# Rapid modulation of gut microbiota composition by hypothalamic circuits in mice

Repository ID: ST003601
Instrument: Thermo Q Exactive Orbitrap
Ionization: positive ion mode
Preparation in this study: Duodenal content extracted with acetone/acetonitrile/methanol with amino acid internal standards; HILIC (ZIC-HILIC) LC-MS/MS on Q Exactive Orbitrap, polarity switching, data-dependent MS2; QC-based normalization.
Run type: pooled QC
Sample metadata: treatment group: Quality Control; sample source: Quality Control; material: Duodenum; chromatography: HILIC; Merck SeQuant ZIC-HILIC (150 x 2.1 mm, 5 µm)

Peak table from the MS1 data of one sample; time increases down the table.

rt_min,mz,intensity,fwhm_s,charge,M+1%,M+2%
26.94,247.8468,5.0e4,157,-,-,-
26.94,168.1131,4.1e4,257,-,-,-
26.94,211.1077,3.8e4,231,-,-,-
26.94,121.0760,3.5e4,61,-,-,-
26.99,83.0803,2.1e5,35,-,-,-
26.99,292.2267,4.3e4,466,-,-,-
26.99,211.9519,3.6e4,119,-,-,-
27.04,132.0768,9.5e5,13,-,-,-
27.04,154.0602,7.5e4,16,-,-,-
27.10,76.0394,6.6e5,35,-,-,-
27.10,148.9934,6.4e5,305,-,-,-
27.10,208.9183,1.8e5,244,-,-,-
27.10,400.3206,1.2e5,585,-,-,-
27.10,181.8993,8.9e4,128,-,-,-
27.10,139.0947,3.7e4,164,-,-,-
27.10,118.0906,3.6e4,167,-,-,-
27.10,194.0924,3.4e4,67,-,-,-
27.15,144.9821,1.8e6,55,-,-,-
27.15,74.0601,5.0e5,26,-,-,-
27.15,102.0914,4.7e5,491,-,-,-
27.15,172.9563,1.9e5,231,-,-,-
27.15,165.9254,1.9e5,266,-,-,-
27.15,114.0698,1.1e5,141,-,-,-
27.15,232.9115,1.1e5,176,-,-,-
27.15,392.3155,4.2e4,80,-,-,-
27.21,191.8854,3.4e4,32,-,-,-
27.26,84.0807,1.1e6,58,-,-,-
27.31,115.0696,5.7e5,16,-,-,-
27.31,81.0642,6.4e4,202,-,-,-
27.31,249.8438,4.2e4,148,-,-,-
27.37,83.0806,2.3e5,45,-,-,-
27.37,105.9534,3.4e4,112,-,-,-
27.47,97.0634,4.4e4,347,-,-,-
27.47,73.0284,3.9e4,523,-,-,-
27.58,230.9148,1.4e5,196,-,-,-
27.58,152.0704,1.1e5,84,-,-,-
27.58,326.3049,7.7e4,466,-,-,-
27.58,189.8883,4.9e4,160,-,-,-
27.58,438.3210,4.6e4,475,-,-,-
27.64,165.0771,1.8e6,67,-,-,-
27.64,60.0811,5.1e5,64,-,-,-
27.64,94.0525,5.0e5,58,-,-,-
27.64,84.0442,7.6e4,22,-,-,-
27.64,242.1496,7.5e4,61,-,-,-
27.64,81.0251,6.4e4,234,-,-,-
27.64,169.1335,4.4e4,26,-,-,-
27.64,223.8839,3.7e4,87,-,-,-
27.69,283.1034,3.9e4,48,-,-,-
27.69,301.2928,3.6e4,96,-,-,-
27.74,123.0552,1.2e6,186,-,-,-
27.74,82.0527,8.6e4,312,-,-,-
27.74,215.9794,6.1e4,173,-,-,-
27.74,177.0771,4.1e4,337,-,-,-
27.74,231.1701,4.0e4,93,-,-,-
27.74,251.1850,3.4e4,61,-,-,-
27.79,76.0394,1.3e6,42,-,-,-
27.79,74.0601,5.2e5,42,-,-,-
27.79,114.0629,1.3e5,19,-,-,-
27.79,95.0632,5.8e4,135,-,-,-
27.79,172.1525,3.4e4,125,-,-,-
27.90,102.0913,6.5e5,35,-,-,-
27.90,110.0201,1.9e5,193,-,-,-
27.90,166.0726,4.1e4,74,-,-,-
27.90,192.0767,3.5e4,61,-,-,-
27.96,144.9821,1.6e6,29,-,-,-
27.96,84.0574,7.0e5,58,-,-,-
27.96,114.0623,1.1e5,141,-,-,-
28.01,83.0577,5.6e5,38,-,-,-
28.01,220.9774,5.4e4,132,-,-,-
28.01,110.0270,4.1e4,193,-,-,-
28.06,137.0458,1.9e6,103,-,-,-
28.06,74.0601,4.5e5,125,-,-,-
28.06,90.0943,6.0e4,103,-,-,-
28.06,198.9067,5.3e4,160,-,-,-
28.06,196.0968,4.6e4,209,-,-,-
28.06,217.1546,3.9e4,157,-,-,-
28.06,195.1128,3.8e4,292,-,-,-
28.06,139.9879,3.6e4,42,-,-,-
28.17,60.0811,4.7e5,16,1,8,-
28.17,79.9898,4.1e5,19,-,-,-
28.17,227.9564,5.1e4,151,-,-,-
28.17,225.1232,3.5e4,119,-,-,-
28.17,181.0606,3.4e4,87,-,-,-
28.22,115.0695,5.9e5,74,-,-,-
28.22,83.0403,2.8e5,38,-,-,-
28.22,186.9299,9.1e4,186,-,-,-
28.27,83.0396,2.1e5,38,-,-,-
28.27,196.9097,4.8e4,100,-,-,-
28.27,342.3364,3.4e4,54,-,-,-
28.33,84.0574,7.6e5,16,-,-,-
28.33,225.9594,8.7e4,141,-,-,-
28.38,83.0578,5.9e5,29,-,-,-
28.49,94.0525,5.3e5,39,-,-,-
28.49,60.0810,4.0e5,13,-,-,-
28.49,114.0620,8.4e4,45,-,-,-
28.54,79.9897,3.5e5,13,-,-,-
28.54,83.0807,2.7e5,32,-,-,-
28.65,84.0574,7.7e5,32,-,-,-
28.65,102.0913,6.7e5,45,-,-,-
28.65,134.0447,4.4e4,234,-,-,-
28.76,76.0394,7.2e5,71,-,-,-
28.76,304.2632,3.6e4,158,-,-,-
28.81,184.9330,1.5e5,199,-,-,-
28.81,390.2997,4.5e4,254,-,-,-
28.81,187.0865,3.9e4,260,-,-,-
28.81,376.3411,3.7e4,26,-,-,-
28.81,480.3679,3.4e4,193,-,-,-
28.92,114.0704,1.0e5,190,-,-,-
28.97,165.0771,1.7e6,84,-,-,-
28.97,81.0424,1.4e5,67,-,-,-
28.97,123.0997,6.2e4,42,-,-,-
29.03,64.0160,1.3e6,106,-,-,-
29.03,72.0809,1.0e6,106,-,-,-
29.03,108.0682,6.6e5,257,-,-,-
29.03,83.0805,3.3e5,45,-,-,-
29.03,114.0988,3.8e4,132,-,-,-
29.03,284.2944,3.6e4,129,-,-,-
29.03,105.1103,3.6e4,132,-,-,-
29.08,379.2836,4.1e4,84,-,-,-
29.08,124.0869,3.5e4,77,-,-,-
29.19,152.0705,1.1e5,77,-,-,-
29.24,130.0499,3.9e5,119,1,7,-
29.24,786.5993,5.8e4,97,-,-,-
29.24,196.1080,4.6e4,22,-,-,-
29.29,102.0913,1.1e6,51,1,6,-
29.29,84.0574,1.0e6,58,1,4,-
29.29,104.0706,9.9e5,51,-,-,-
29.29,83.0581,8.7e5,42,-,-,-
29.29,61.0399,6.3e5,55,-,-,-
29.29,83.0397,3.9e5,13,-,-,-
29.29,113.0344,1.1e5,35,-,-,-
29.29,369.3511,8.7e4,55,-,-,-
29.29,280.2632,8.6e4,99,-,-,-
29.29,355.2836,5.8e4,106,-,-,-
29.29,759.5711,4.9e4,106,-,-,-
29.29,145.0971,3.8e4,55,-,-,-
29.29,118.0818,3.4e4,16,-,-,-
29.29,520.3323,3.4e4,39,-,-,-
29.35,84.0443,1.3e5,103,-,-,-
29.35,102.0662,1.0e5,74,-,-,-
29.35,401.3242,3.4e4,22,-,-,-
29.40,83.0403,3.0e5,55,-,-,-
29.40,256.2632,7.3e4,84,-,-,-
29.45,167.0563,5.6e4,103,-,-,-
29.51,782.5676,3.8e4,151,-,-,-
29.56,94.0525,5.0e5,42,-,-,-
29.56,758.5688,7.4e4,151,-,-,-
29.56,140.0705,5.9e4,168,-,-,-
29.61,154.0611,3.5e4,39,-,-,-
29.67,81.0643,5.7e4,61,-,-,-
29.67,194.0924,3.7e4,84,-,-,-
29.72,67.0418,3.5e5,74,-,-,-
29.77,79.9898,5.1e5,93,-,-,-
29.77,388.3053,3.5e4,45,-,-,-
29.83,76.0393,6.0e5,13,-,-,-
30.04,76.0393,6.1e5,52,-,-,-
30.04,115.0695,5.7e5,93,-,-,-
30.04,96.0637,3.9e5,19,-,-,-
30.04,114.0628,8.7e4,58,-,-,-
30.42,104.1069,4.1e5,64,-,-,-
30.48,83.0399,1.8e5,32,-,-,-
30.48,83.0814,9.5e4,19,-,-,-
30.48,81.0253,5.1e4,129,-,-,-
30.53,84.0574,5.2e5,23,-,-,-
30.64,132.1070,3.9e4,55,-,-,-
30.69,82.0527,7.9e4,61,-,-,-
30.85,115.0695,5.6e5,16,-,-,-
30.91,165.0770,1.3e6,94,-,-,-
30.91,74.0965,8.4e5,74,-,-,-
30.91,94.0525,4.7e5,136,-,-,-
30.91,60.0811,4.4e5,90,-,-,-
30.91,84.0443,1.2e5,39,-,-,-
30.91,114.0722,3.7e4,58,-,-,-
30.96,102.0913,4.8e5,35,-,-,-
30.96,83.0398,1.7e5,23,-,-,-
31.01,81.0425,1.0e5,39,-,-,-
31.17,83.0687,4.0e4,45,-,-,-
31.28,115.0695,5.6e5,26,-,-,-
31.28,61.0399,3.2e5,71,-,-,-
31.28,82.0526,7.1e4,45,-,-,-
31.33,60.0811,4.6e5,35,-,-,-
31.39,114.0620,9.5e4,226,-,-,-
31.44,146.9803,1.2e6,245,-,-,-
31.44,74.0965,8.7e5,68,-,-,-
31.44,96.0637,4.4e5,136,-,-,-
31.44,152.0705,9.7e4,129,-,-,-
31.44,81.0253,5.2e4,52,-,-,-
31.50,84.0574,5.2e5,78,-,-,-
31.50,83.0404,1.7e5,35,-,-,-
31.55,64.0161,9.1e5,29,-,-,-
31.60,83.0395,1.5e5,13,-,-,-
31.60,83.0799,1.3e5,26,-,-,-
31.82,130.1590,1.1e6,245,-,-,-
31.93,100.0757,1.5e6,58,-,-,-
31.93,104.0706,7.3e5,32,-,-,-
31.93,60.0811,4.5e5,19,-,-,-
31.93,83.0808,2.0e5,81,-,-,-
31.98,146.9803,1.4e6,16,-,-,-
31.98,64.0160,1.1e6,32,-,-,-
31.98,115.0695,5.6e5,71,-,-,-
